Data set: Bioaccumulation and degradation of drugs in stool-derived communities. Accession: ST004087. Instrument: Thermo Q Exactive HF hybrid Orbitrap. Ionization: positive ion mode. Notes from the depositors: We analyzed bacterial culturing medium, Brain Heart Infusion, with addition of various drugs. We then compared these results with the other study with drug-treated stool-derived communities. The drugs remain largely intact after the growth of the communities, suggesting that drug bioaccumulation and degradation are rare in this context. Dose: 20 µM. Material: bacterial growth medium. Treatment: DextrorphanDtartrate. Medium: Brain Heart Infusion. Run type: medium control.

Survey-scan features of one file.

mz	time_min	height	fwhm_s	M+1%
312.192	1.10	4.9e5	10	-
198.124	1.11	3.7e6	7	10
229.133	1.11	2.8e6	15	14
460.181	1.11	9.7e5	4	22
240.134	1.11	5.7e5	8	-
439.202	1.11	5.1e5	4	-
261.091	1.11	2.7e6	4	11
492.118	1.11	9.1e5	4	28
541.105	1.11	6.9e5	3	-
356.036	1.11	6.9e5	6	-
214.107	1.11	6.4e5	9	-
232.083	1.11	6.1e5	8	-
279.083	1.11	4.0e5	9	-
526.106	1.12	6.7e5	4	-
509.134	1.12	4.9e5	3	-
472.187	1.12	3.8e5	6	-
438.199	1.13	2.5e6	4	-
212.094	1.13	5.2e5	4	-
234.085	1.13	3.9e6	7	11
196.153	1.13	5.9e5	9	-
198.087	1.13	4.8e5	6	-
105.066	1.14	9.2e5	5	-
138.091	1.14	8.7e5	23	-
72.045	1.14	4.8e5	6	-
152.071	1.15	1.5e6	8	-
384.049	1.15	3.2e5	6	-
166.098	1.15	3.3e6	14	-
247.111	1.15	2.8e6	10	24
153.066	1.15	2.5e6	4	8
324.064	1.15	1.4e6	5	13
176.092	1.15	1.2e6	5	-
199.189	1.15	1.0e6	96	-
253.118	1.15	9.7e5	13	-
136.043	1.15	5.4e5	6	-
303.148	1.15	4.9e5	6	-
79.009	1.15	3.9e5	23	-
281.108	1.15	3.7e5	14	-
186.149	1.15	3.3e5	28	-
247.091	1.16	2.7e6	8	-
215.118	1.16	2.0e6	7	-
193.058	1.16	1.2e6	4	-
423.199	1.16	1.0e6	4	-
307.049	1.16	1.0e6	6	-
116.107	1.16	9.9e5	5	-
404.154	1.16	5.6e5	2	-
190.097	1.16	5.1e5	11	-
61.274	1.16	4.5e5	8	-
355.186	1.16	4.2e5	12	-
250.059	1.16	3.9e5	6	-
269.093	1.16	3.6e5	6	-
315.171	1.16	3.3e5	4	-
553.298	1.16	3.2e5	4	-
248.101	1.17	1.7e6	9	18
213.100	1.17	7.0e5	6	-
84.045	1.17	6.3e5	8	-
494.134	1.17	5.2e5	9	-
79.035	1.17	4.5e5	15	-
100.040	1.17	1.5e6	6	-
129.066	1.17	9.4e5	5	-
117.066	1.17	3.9e5	5	-
312.028	1.18	1.1e6	5	-
283.051	1.18	9.5e5	6	-
477.118	1.18	8.0e5	3	26
264.075	1.18	3.5e5	6	-
267.078	1.19	3.6e6	8	13
156.113	1.19	1.2e6	7	-
233.113	1.19	8.0e5	15	-
213.087	1.19	7.1e5	5	-
445.181	1.19	5.1e5	4	-
456.191	1.19	3.6e5	4	-
260.106	1.19	1.7e6	8	-
61.273	1.19	6.0e5	8	-
565.567	1.19	3.9e5	14	-
271.176	1.19	3.6e5	5	-
299.120	1.21	7.1e5	8	-
487.230	1.21	5.4e5	5	-
95.061	1.21	4.6e5	5	-
419.316	1.21	4.1e5	2	-
109.023	1.21	3.9e5	2	-
542.205	1.21	3.5e5	3	-
289.155	1.21	3.5e5	13	-
509.212	1.21	4.5e5	4	-
290.153	1.22	2.2e6	7	-
84.081	1.22	1.7e6	48	-
171.149	1.22	1.2e6	88	-
202.123	1.22	6.8e5	41	-
441.286	1.22	6.5e5	4	-
283.123	1.22	6.2e5	6	-
281.186	1.22	5.6e5	6	-
182.093	1.22	5.2e5	7	-
374.229	1.22	4.2e5	17	-
241.182	1.22	4.1e5	7	-
238.118	1.22	4.0e5	3	-
156.138	1.22	3.7e5	9	-
371.080	1.22	3.4e5	5	-
293.113	1.23	2.7e6	5	18
502.273	1.23	1.0e6	3	-
133.065	1.23	8.8e5	10	-
251.176	1.23	7.4e5	9	-
275.160	1.23	6.4e5	19	-
243.080	1.23	4.0e5	4	-
201.128	1.23	3.6e5	2	-
251.185	1.23	3.5e5	4	-
139.123	1.23	1.2e6	7	-
250.116	1.23	1.1e6	8	-
314.090	1.23	1.0e6	8	-
376.059	1.23	8.2e5	6	-
278.186	1.23	4.7e5	7	-
214.134	1.24	7.7e5	10	-
222.087	1.24	7.1e5	7	-
573.243	1.24	4.9e5	5	-
272.201	1.24	4.5e5	10	-
328.915	1.24	4.1e5	8	-
258.113	1.25	2.7e6	6	-
258.134	1.25	7.7e5	18	-
206.056	1.25	7.0e5	5	-
295.111	1.25	7.0e5	9	-
177.139	1.25	6.2e5	9	-
279.159	1.25	4.7e5	6	-
130.050	1.25	3.5e5	2	-
382.249	1.25	3.4e5	6	-
211.108	1.26	1.8e6	11	-
107.071	1.26	1.0e6	93	-
311.074	1.26	8.7e5	7	-
321.192	1.26	8.3e5	5	-
231.080	1.26	6.1e5	8	-
323.111	1.26	5.4e5	8	-
333.202	1.26	5.1e5	6	-
69.033	1.26	4.7e5	8	-
127.039	1.26	1.8e6	8	-
263.124	1.26	1.5e6	10	-
229.138	1.26	8.3e5	3	-
239.175	1.26	6.3e5	13	-
87.064	1.28	4.1e5	3	-
241.118	1.28	4.1e5	5	-
197.092	1.28	3.4e5	2	-
120.081	1.28	2.0e6	11	-
69.034	1.28	3.5e5	9	-
219.113	1.28	3.5e5	4	-
239.139	1.29	1.0e6	9	-
207.124	1.29	7.7e5	21	-
284.103	1.29	5.9e5	4	-
218.154	1.29	4.6e5	61	-
227.139	1.29	3.9e5	6	-
210.124	1.29	3.7e5	4	-
164.107	1.29	3.3e5	8	-
169.058	1.30	2.5e6	4	-
230.102	1.30	1.6e6	27	-
258.224	1.30	1.2e6	3	-
258.267	1.30	1.2e6	3	-
195.113	1.30	1.1e6	5	-
199.112	1.30	8.6e5	10	-
257.177	1.30	7.0e5	13	-
146.081	1.30	4.8e5	5	-
95.061	1.30	4.0e5	4	-
233.128	1.30	3.5e5	3	-
166.086	1.30	3.4e6	12	16
181.133	1.30	1.9e6	11	-
258.142	1.30	6.8e5	5	-
242.022	1.30	4.3e5	2	-
168.048	1.30	4.3e5	6	-
447.198	1.30	4.0e5	4	-
235.108	1.31	4.0e5	4	-
132.066	1.32	9.2e5	7	-
259.129	1.32	8.8e5	6	-
224.092	1.32	7.7e5	6	-
184.116	1.32	7.6e5	13	-
201.128	1.32	4.1e5	4	-
159.077	1.32	3.7e5	8	-
258.164	1.32	4.5e6	11	-
258.211	1.32	3.4e6	4	-
223.144	1.32	1.4e6	11	-
140.053	1.32	4.7e5	5	-
260.363	1.32	4.4e5	3	-
64.671	1.32	4.1e5	8	-
344.054	1.33	5.3e5	4	-
180.088	1.33	5.1e5	8	-
102.055	1.33	4.8e5	29	-
158.069	1.33	3.9e5	3	-
144.066	1.34	6.0e5	6	-
108.081	1.34	3.5e5	7	-
189.102	1.34	3.3e5	3	-
342.202	1.34	4.1e6	16	20
64.796	1.34	3.0e6	11	-
259.267	1.34	9.3e5	11	-
364.185	1.34	6.4e5	13	-
286.176	1.34	5.3e5	9	-
263.105	1.34	4.7e5	8	-
218.904	1.34	4.0e5	7	-
148.060	1.34	3.7e5	3	-
86.097	1.35	3.3e6	18	-
157.066	1.35	2.1e6	11	-
64.797	1.35	2.1e6	11	-
241.154	1.35	2.1e6	9	-
259.352	1.35	1.9e6	7	-
257.027	1.35	1.9e6	5	-
316.187	1.35	1.5e6	13	-
227.011	1.35	6.0e5	6	-
89.060	1.35	5.7e5	33	-
338.169	1.35	4.6e5	13	-
597.287	1.35	3.5e5	8	-
121.065	1.35	3.5e5	5	-
232.119	1.35	3.3e5	3	-
259.002	1.36	4.7e5	5	-
186.149	1.36	3.4e5	5	-
201.102	1.36	2.0e6	8	-
158.118	1.36	1.1e6	18	-
327.008	1.36	5.0e5	9	-
273.160	1.36	5.0e5	27	-
551.340	1.36	3.7e5	3	-
157.035	1.36	3.6e5	4	-
201.123	1.37	1.8e6	8	-
159.092	1.37	6.1e5	6	-
595.289	1.37	5.6e5	9	-
210.059	1.37	3.2e5	3	-
136.062	1.38	1.2e6	7	-
251.103	1.38	1.0e6	6	-
70.066	1.38	4.2e5	14	-
330.202	1.38	3.8e5	5	-
252.109	1.38	4.6e6	7	-
125.107	1.38	1.0e6	7	-
171.085	1.38	7.0e5	7	-
184.097	1.38	5.6e5	11	-
149.023	1.38	4.6e5	26	-
257.114	1.39	5.5e5	5	-
241.118	1.39	3.4e5	9	-
468.178	1.39	3.3e5	2	-
169.133	1.40	8.7e5	7	-
507.117	1.40	7.3e5	3	-
115.087	1.40	7.1e5	7	-
172.097	1.40	6.5e5	14	-
189.102	1.40	3.8e5	3	-
411.260	1.40	3.6e5	6	-
568.298	1.40	3.4e5	3	-
161.092	1.41	2.9e6	5	-
72.081	1.41	1.9e6	15	-
190.107	1.41	1.7e6	8	-
322.048	1.41	1.3e6	6	25
197.092	1.41	1.2e6	7	-
446.196	1.41	1.1e6	17	29
249.085	1.41	8.7e5	3	-
196.080	1.41	5.0e5	7	-
143.082	1.41	4.5e5	9	-
253.191	1.41	4.3e5	11	-
255.134	1.41	4.1e5	7	-
270.095	1.41	3.6e5	9	-
453.271	1.41	3.3e5	9	-
397.244	1.41	1.3e6	6	-
449.237	1.41	9.6e5	7	-
232.119	1.41	4.8e5	9	-
127.061	1.41	4.5e5	2	-
279.134	1.41	3.2e5	5	-
492.118	1.42	9.5e5	6	35
263.150	1.42	5.9e5	17	-
250.059	1.43	8.3e5	6	-
311.074	1.43	4.5e5	10	-
316.129	1.43	1.5e6	6	23
84.045	1.43	3.9e5	10	-
128.082	1.44	2.8e6	7	-
246.112	1.44	1.4e6	7	15
435.221	1.44	1.3e6	9	30
193.134	1.44	9.2e5	8	-
142.098	1.44	9.2e5	7	-
445.181	1.44	4.7e5	6	-
112.076	1.44	4.0e5	7	-
565.567	1.44	3.6e5	15	52
86.097	1.45	3.4e6	4	-
110.035	1.45	9.2e5	7	-
119.090	1.45	4.3e5	10	-
430.267	1.47	6.7e5	10	-
125.071	1.47	4.1e6	22	-
104.107	1.47	2.2e6	2	-
127.062	1.47	8.9e5	5	-
299.032	1.47	4.4e5	7	-
417.142	1.47	4.1e5	4	-
128.046	1.47	3.7e5	5	-
74.097	1.48	3.3e6	37	7
225.160	1.48	1.2e6	10	-
395.159	1.48	5.8e5	4	-
390.202	1.48	4.3e5	9	-
206.046	1.49	2.0e6	7	-
413.240	1.49	1.7e6	11	22
200.092	1.49	1.4e6	13	-
312.028	1.49	1.1e6	8	21
222.020	1.49	9.3e5	7	-
222.087	1.49	5.3e5	9	-
240.084	1.49	5.3e5	5	-
267.077	1.49	1.1e6	9	14
186.076	1.49	6.2e5	12	-
228.196	1.49	4.0e5	14	-
126.074	1.49	3.4e5	12	-
79.019	1.49	3.4e5	19	-
218.102	1.50	4.2e6	5	11
198.087	1.51	6.8e5	7	-
178.098	1.51	1.3e6	9	12
202.180	1.51	3.7e5	14	-
130.086	1.52	2.9e6	7	8
86.097	1.52	2.7e6	3	-
248.102	1.52	1.2e6	8	-
127.039	1.52	1.1e6	8	-
218.085	1.52	8.5e5	10	-
572.308	1.52	7.8e5	10	36
307.150	1.52	4.9e5	14	-
312.134	1.53	2.0e6	11	-
154.086	1.54	3.1e6	9	-
267.145	1.54	3.0e6	8	15
118.123	1.54	1.9e6	7	-
247.091	1.54	1.5e6	7	8
142.123	1.54	1.4e6	9	-
290.153	1.54	9.1e5	7	-
150.091	1.54	7.5e5	16	-
183.076	1.54	5.4e5	7	-
269.161	1.54	3.4e5	8	-
104.107	1.55	3.5e6	6	5
181.061	1.55	1.1e6	7	-
287.164	1.55	7.0e5	5	-
428.152	1.55	3.4e5	5	-
426.191	1.56	6.0e5	5	-
134.097	1.56	5.2e5	7	-
71.086	1.56	4.5e5	6	-
229.122	1.56	4.5e5	3	-
558.293	1.56	3.9e5	6	-
74.097	1.56	3.2e6	5	-
154.098	1.56	1.7e6	5	-
145.076	1.56	1.7e6	5	-
332.200	1.56	9.1e5	5	26
120.066	1.56	5.0e5	29	-
151.123	1.56	3.8e5	6	-
61.273	1.56	3.5e5	7	-
121.076	1.57	1.8e6	5	-
181.097	1.57	1.4e6	8	11
101.108	1.57	1.0e6	7	-
144.102	1.57	9.2e5	10	-
305.153	1.57	6.4e5	2	-
139.087	1.57	6.1e5	10	-
273.124	1.57	3.8e5	7	-
235.108	1.57	3.7e5	7	-
138.091	1.58	8.8e5	7	-
366.185	1.58	8.4e5	4	22
154.050	1.58	4.3e5	5	-
328.916	1.58	3.9e5	9	-
191.049	1.58	2.6e6	5	7
98.097	1.58	1.4e6	7	-
230.048	1.59	1.2e6	5	-
225.123	1.59	8.3e5	17	-
130.123	1.59	7.6e5	7	-
319.118	1.60	4.3e6	3	12
94.065	1.60	4.1e6	3	7
164.136	1.60	8.2e5	60	-
148.097	1.60	3.0e6	9	-
136.054	1.60	1.9e6	5	-
237.160	1.60	1.6e6	7	14
380.150	1.60	1.2e6	4	19
361.173	1.60	5.7e5	3	-
224.996	1.60	5.6e5	9	-
204.087	1.60	4.4e5	9	-
201.087	1.60	4.4e5	5	-
396.199	1.60	3.2e5	5	-
141.102	1.61	2.9e6	6	9
140.082	1.61	1.9e6	5	-
211.108	1.61	1.8e6	4	10
257.128	1.61	8.1e5	9	-
259.144	1.61	7.1e5	14	-
228.134	1.61	5.8e5	7	-
199.144	1.61	3.4e5	8	-
248.113	1.62	5.7e5	11	-
215.996	1.62	5.1e5	4	-
250.129	1.62	4.9e5	7	-
345.213	1.62	4.5e5	8	-
316.150	1.62	4.1e5	7	-
423.132	1.62	3.5e5	3	-
169.097	1.62	3.3e5	3	-
232.145	1.63	8.2e5	8	-
235.987	1.63	7.0e5	5	-
185.092	1.63	4.9e5	12	-
236.165	1.63	4.4e5	4	-
135.618	1.63	4.1e5	3	-
139.963	1.63	3.6e5	14	-
383.168	1.63	3.5e5	5	-
94.066	1.63	2.8e6	2	-
195.149	1.63	1.5e6	7	-
277.013	1.63	1.1e6	4	-
209.129	1.63	9.9e5	8	-
570.314	1.63	9.1e5	5	39
417.096	1.63	7.7e5	4	-
117.066	1.63	4.9e5	5	-
463.241	1.64	2.0e6	4	26
165.102	1.64	1.4e6	6	-
230.140	1.64	5.6e5	27	-
321.148	1.64	3.6e5	4	-
244.131	1.64	3.5e5	6	-
338.080	1.65	1.2e6	7	17
315.145	1.65	1.1e6	7	-
227.150	1.65	1.1e6	5	-
374.174	1.65	8.8e5	4	-
119.035	1.65	8.7e5	7	-
343.059	1.65	8.2e5	7	-
623.340	1.65	7.7e5	7	-
60.783	1.65	5.8e5	5	-
287.069	1.65	5.5e5	3	-
